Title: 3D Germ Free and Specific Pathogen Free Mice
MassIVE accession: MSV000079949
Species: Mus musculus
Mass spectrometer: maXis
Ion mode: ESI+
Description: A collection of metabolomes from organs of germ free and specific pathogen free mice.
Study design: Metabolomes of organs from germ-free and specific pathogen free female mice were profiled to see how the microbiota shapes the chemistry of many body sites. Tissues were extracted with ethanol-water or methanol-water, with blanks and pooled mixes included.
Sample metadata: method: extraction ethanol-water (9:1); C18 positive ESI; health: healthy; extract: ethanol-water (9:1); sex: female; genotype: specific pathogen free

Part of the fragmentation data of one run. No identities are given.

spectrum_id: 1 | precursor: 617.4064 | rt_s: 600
#, Mass, intensity [%]
1, 87.0419, 13
2, 157.1265, 15
3, 158.1298, 12
4, 159.1363, 13
5, 177.1129, 12
6, 187.0990, 12
7, 233.2144, 16
8, 247.1625, 14
9, 273.1966, 12
10, 375.0720, 14
11, 446.3456, 13
12, 452.0078, 15
13, 480.3790, 12
14, 596.4442, 17
15, 601.2259, 13
16, 615.4495, 20
17, 615.5797, 15
18, 617.4061, 100
END

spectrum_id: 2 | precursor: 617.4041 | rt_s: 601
#, Mass, intensity [%]
1, 66.9311, 14
2, 95.0888, 17
3, 99.0823, 14
4, 125.1282, 14
5, 157.1209, 24
6, 158.1299, 20
7, 177.1139, 17
8, 206.1428, 15
9, 216.9165, 13
10, 242.8501, 14
11, 264.1842, 13
12, 437.1501, 13
13, 473.3859, 14
14, 506.1151, 13
15, 529.2662, 13
16, 615.4318, 19
17, 615.5801, 29
18, 617.4066, 100
END

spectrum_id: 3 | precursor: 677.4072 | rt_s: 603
#, Mass, intensity [%]
1, 87.0415, 11
2, 221.1261, 9
3, 221.9990, 10
4, 269.2418, 9
5, 313.1978, 11
6, 495.2672, 44
7, 496.2679, 12
8, 533.3436, 11
9, 550.0496, 12
10, 551.3244, 100
11, 552.3162, 11
12, 607.3900, 59
13, 608.4031, 28
14, 609.3839, 9
15, 662.1192, 9
16, 663.4498, 54
17, 664.4532, 21
18, 677.4117, 21
END

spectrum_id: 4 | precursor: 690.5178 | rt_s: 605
#, Mass, intensity [%]
1, 78.9334, 12
2, 110.1074, 14
3, 136.9626, 12
4, 184.0692, 17
5, 207.2168, 12
6, 227.1316, 16
7, 233.1780, 11
8, 235.0516, 11
9, 265.1284, 12
10, 422.1321, 11
11, 447.2869, 12
12, 460.8411, 13
13, 685.4100, 11
14, 686.0815, 12
15, 686.4434, 60
16, 687.4395, 100
17, 688.4408, 36
18, 690.5145, 32
END

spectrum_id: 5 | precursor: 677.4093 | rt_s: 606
#, Mass, intensity [%]
1, 136.1196, 15
2, 191.1779, 14
3, 339.2555, 14
4, 362.9678, 14
5, 407.1523, 15
6, 439.2050, 19
7, 481.2599, 15
8, 495.2632, 51
9, 495.3511, 13
10, 496.2758, 58
11, 551.3292, 72
12, 552.3308, 74
13, 607.3895, 98
14, 608.3976, 15
15, 663.4524, 100
16, 664.4547, 17
17, 664.4936, 25
18, 677.4009, 43
END

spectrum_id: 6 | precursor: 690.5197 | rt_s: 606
#, Mass, intensity [%]
1, 113.1380, 13
2, 118.0922, 11
3, 224.0626, 12
4, 225.1559, 13
5, 245.1107, 12
6, 254.2697, 14
7, 282.2802, 11
8, 417.2335, 17
9, 490.9544, 11
10, 495.2759, 11
11, 551.3146, 11
12, 603.3925, 12
13, 686.4392, 34
14, 687.2751, 12
15, 687.4400, 100
16, 687.8008, 15
17, 688.4416, 44
18, 690.5208, 39
END

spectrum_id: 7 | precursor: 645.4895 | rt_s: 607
#, Mass, intensity [%]
1, 85.1038, 14
2, 138.0515, 10
3, 175.1347, 10
4, 216.9872, 13
5, 231.9507, 10
6, 235.0459, 12
7, 249.1263, 9
8, 255.0408, 10
9, 256.9459, 9
10, 343.1553, 11
11, 345.2095, 13
12, 355.1224, 11
13, 358.2609, 12
14, 397.1631, 11
15, 617.8984, 12
16, 621.2631, 12
17, 629.4702, 11
18, 645.4910, 100
END

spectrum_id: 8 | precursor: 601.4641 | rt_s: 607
#, Mass, intensity [%]
1, 87.0420, 9
2, 148.1248, 10
3, 148.9847, 8
4, 184.8831, 8
5, 211.9915, 8
6, 221.0587, 9
7, 229.0023, 11
8, 229.1467, 9
9, 318.9839, 8
10, 346.1556, 8
11, 349.2692, 8
12, 375.1073, 10
13, 473.8193, 9
14, 481.3200, 11
15, 485.8370, 9
16, 510.6068, 10
17, 599.4179, 9
18, 601.4648, 100
END

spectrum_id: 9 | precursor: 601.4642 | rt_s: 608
#, Mass, intensity [%]
1, 87.0458, 12
2, 102.1390, 17
3, 125.0972, 13
4, 133.0802, 13
5, 171.1017, 14
6, 177.1106, 13
7, 181.9527, 11
8, 197.0131, 11
9, 291.1121, 12
10, 333.9931, 13
11, 388.0020, 13
12, 438.2113, 12
13, 481.2691, 11
14, 531.1483, 12
15, 598.4395, 11
16, 598.8800, 13
17, 599.5077, 11
18, 601.4631, 100
END

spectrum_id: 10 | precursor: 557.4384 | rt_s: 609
#, Mass, intensity [%]
1, 87.0420, 12
2, 133.0962, 10
3, 139.1092, 17
4, 154.0744, 13
5, 156.0870, 11
6, 172.0754, 10
7, 177.1212, 11
8, 182.0895, 9
9, 295.1485, 14
10, 317.0980, 11
11, 355.2797, 10
12, 356.2846, 12
13, 371.1677, 12
14, 395.1255, 12
15, 411.4236, 10
16, 513.3937, 10
17, 543.3766, 11
18, 557.4382, 100
END

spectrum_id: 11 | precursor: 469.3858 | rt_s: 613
#, Mass, intensity [%]
1, 95.0849, 6
2, 98.9833, 6
3, 122.8329, 5
4, 190.1622, 6
5, 193.1674, 5
6, 195.0340, 4
7, 228.1664, 5
8, 281.1057, 5
9, 296.9128, 5
10, 320.2557, 7
11, 320.3161, 5
12, 379.3110, 5
13, 411.2415, 5
14, 443.6620, 5
15, 452.9433, 5
16, 461.0204, 6
17, 467.3680, 5
18, 469.3826, 100
END

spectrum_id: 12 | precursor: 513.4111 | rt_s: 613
#, Mass, intensity [%]
1, 101.0389, 10
2, 109.1041, 13
3, 183.0857, 10
4, 183.9987, 10
5, 237.7841, 11
6, 251.1569, 11
7, 274.2721, 10
8, 283.2605, 22
9, 303.1380, 11
10, 303.3110, 10
11, 308.8161, 14
12, 336.8042, 12
13, 371.1518, 20
14, 426.7939, 11
15, 435.8419, 11
16, 469.2914, 15
17, 494.4840, 12
18, 513.4101, 100
END

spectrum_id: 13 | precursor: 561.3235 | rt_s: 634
#, Mass, intensity [%]
1, 132.0431, 17
2, 135.0015, 15
3, 181.9443, 14
4, 183.0641, 15
5, 191.0320, 19
6, 284.8081, 25
7, 307.1727, 14
8, 329.8240, 17
9, 357.0196, 19
10, 391.2617, 14
11, 457.2685, 14
12, 474.3332, 14
13, 484.2554, 16
14, 519.3869, 16
15, 519.8690, 14
16, 559.3826, 63
17, 559.5076, 47
18, 561.3263, 100
END

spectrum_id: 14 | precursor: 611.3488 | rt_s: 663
#, Mass, intensity [%]
1, 103.0145, 14
2, 160.1131, 16
3, 250.2659, 15
4, 261.0431, 17
5, 263.1954, 15
6, 310.3372, 15
7, 313.1803, 94
8, 313.2400, 16
9, 318.8127, 16
10, 460.5250, 16
11, 551.0523, 15
12, 553.3903, 100
13, 554.3953, 63
14, 555.3958, 22
15, 565.5584, 17
16, 585.3782, 15
17, 608.5219, 18
18, 609.4909, 16
END

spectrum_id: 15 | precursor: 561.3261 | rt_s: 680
#, Mass, intensity [%]
1, 175.0767, 15
2, 184.9762, 13
3, 257.9152, 12
4, 302.1872, 12
5, 310.3098, 12
6, 320.7648, 13
7, 324.8895, 12
8, 371.2286, 12
9, 385.1681, 19
10, 387.1172, 15
11, 413.2679, 12
12, 427.1668, 14
13, 445.7835, 13
14, 559.1368, 12
15, 559.2167, 15
16, 559.3826, 58
17, 559.5169, 98
18, 561.3222, 100
END

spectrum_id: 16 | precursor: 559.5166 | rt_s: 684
#, Mass, intensity [%]
1, 158.9689, 10
2, 179.0999, 11
3, 185.8963, 12
4, 200.9551, 11
5, 219.0913, 11
6, 226.9444, 11
7, 283.2760, 12
8, 298.9644, 11
9, 314.1449, 11
10, 331.1538, 13
11, 513.4781, 11
12, 515.3402, 13
13, 516.3187, 14
14, 546.2845, 11
15, 557.3879, 13
16, 557.4286, 16
17, 557.4968, 12
18, 559.5142, 100
END

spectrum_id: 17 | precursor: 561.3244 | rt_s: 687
#, Mass, intensity [%]
1, 98.9319, 12
2, 98.9814, 14
3, 135.0016, 12
4, 184.9815, 16
5, 197.0881, 12
6, 222.9954, 13
7, 252.9621, 13
8, 400.7437, 12
9, 431.2187, 12
10, 440.2144, 14
11, 457.2933, 12
12, 494.0287, 13
13, 515.3174, 19
14, 518.1439, 17
15, 536.8664, 16
16, 559.3799, 60
17, 559.5170, 97
18, 561.3280, 100
END

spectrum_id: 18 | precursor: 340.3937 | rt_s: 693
#, Mass, intensity [%]
1, 85.1038, 16
2, 107.0833, 11
3, 135.0019, 12
4, 157.0970, 11
5, 202.1296, 6
6, 219.1507, 6
7, 223.0939, 11
8, 241.1621, 15
9, 247.1193, 15
10, 256.2627, 12
11, 259.1172, 7
12, 296.2937, 11
13, 298.2919, 13
14, 340.3916, 100
END

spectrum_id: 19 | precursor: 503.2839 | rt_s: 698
#, Mass, intensity [%]
1, 90.9775, 12
2, 142.0603, 13
3, 183.0648, 13
4, 184.8882, 13
5, 191.0300, 11
6, 216.9261, 11
7, 226.9403, 14
8, 235.1682, 15
9, 241.1007, 12
10, 282.0706, 13
11, 343.2001, 11
12, 369.2827, 14
13, 396.1660, 14
14, 399.2377, 12
15, 457.2728, 29
16, 501.3297, 21
17, 501.3772, 16
18, 503.2860, 100
END

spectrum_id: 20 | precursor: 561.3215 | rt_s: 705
#, Mass, intensity [%]
1, 57.0190, 16
2, 164.0510, 18
3, 176.0658, 27
4, 187.1289, 15
5, 209.1212, 17
6, 264.2693, 83
7, 291.2439, 18
8, 325.1442, 15
9, 346.7914, 19
10, 387.1756, 15
11, 441.2535, 14
12, 457.2636, 21
13, 506.3343, 15
14, 558.3094, 17
15, 559.3825, 100
16, 559.4727, 30
17, 559.5146, 68
18, 561.3219, 72
END

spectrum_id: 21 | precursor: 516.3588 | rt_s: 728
#, Mass, intensity [%]
1, 134.0217, 49
2, 160.0352, 37
3, 173.0936, 38
4, 181.9522, 42
5, 206.9076, 43
6, 226.9487, 39
7, 243.9352, 42
8, 256.9834, 45
9, 257.2926, 36
10, 319.9459, 40
11, 321.0028, 42
12, 350.9830, 56
13, 383.1375, 38
14, 387.2104, 39
15, 409.2922, 45
16, 440.8565, 45
17, 469.3286, 55
18, 516.3576, 100
END

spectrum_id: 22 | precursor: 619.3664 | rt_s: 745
#, Mass, intensity [%]
1, 80.9473, 12
2, 87.0421, 11
3, 90.9746, 13
4, 176.0700, 12
5, 216.9171, 20
6, 218.9184, 14
7, 223.0881, 13
8, 226.9525, 12
9, 273.1053, 11
10, 317.9803, 12
11, 341.2013, 14
12, 355.0740, 11
13, 389.1544, 12
14, 505.3073, 12
15, 616.5656, 12
16, 617.3942, 18
17, 617.4752, 11
18, 619.3661, 100
END

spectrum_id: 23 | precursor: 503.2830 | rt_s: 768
#, Mass, intensity [%]
1, 106.9517, 13
2, 136.0873, 17
3, 159.9753, 12
4, 162.0487, 17
5, 163.0106, 15
6, 184.8886, 24
7, 200.9556, 12
8, 242.1077, 12
9, 259.2805, 14
10, 261.0760, 12
11, 275.1622, 14
12, 299.1234, 17
13, 339.0619, 12
14, 366.0728, 14
15, 400.8918, 13
16, 457.2731, 29
17, 458.2703, 19
18, 503.2867, 100
END

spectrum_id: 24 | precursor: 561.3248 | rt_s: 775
#, Mass, intensity [%]
1, 227.0900, 15
2, 258.8228, 15
3, 264.2717, 14
4, 282.2971, 15
5, 286.9822, 13
6, 298.0240, 14
7, 354.3847, 19
8, 355.1523, 14
9, 384.9187, 13
10, 415.2506, 15
11, 427.3725, 15
12, 505.3022, 14
13, 516.3228, 19
14, 556.1985, 17
15, 559.3793, 57
16, 559.4715, 18
17, 559.5146, 60
18, 561.3273, 100
END

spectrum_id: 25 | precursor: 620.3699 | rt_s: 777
#, Mass, intensity [%]
1, 90.9822, 53
2, 137.0560, 51
3, 176.0646, 51
4, 177.0181, 59
5, 210.0540, 60
6, 232.0204, 59
7, 284.9084, 71
8, 293.9852, 51
9, 332.9296, 60
10, 372.8279, 54
11, 379.2459, 53
12, 438.2614, 59
13, 450.9739, 54
14, 485.9335, 62
15, 596.3920, 67
16, 617.4108, 65
17, 618.4250, 73
18, 620.3647, 100
END
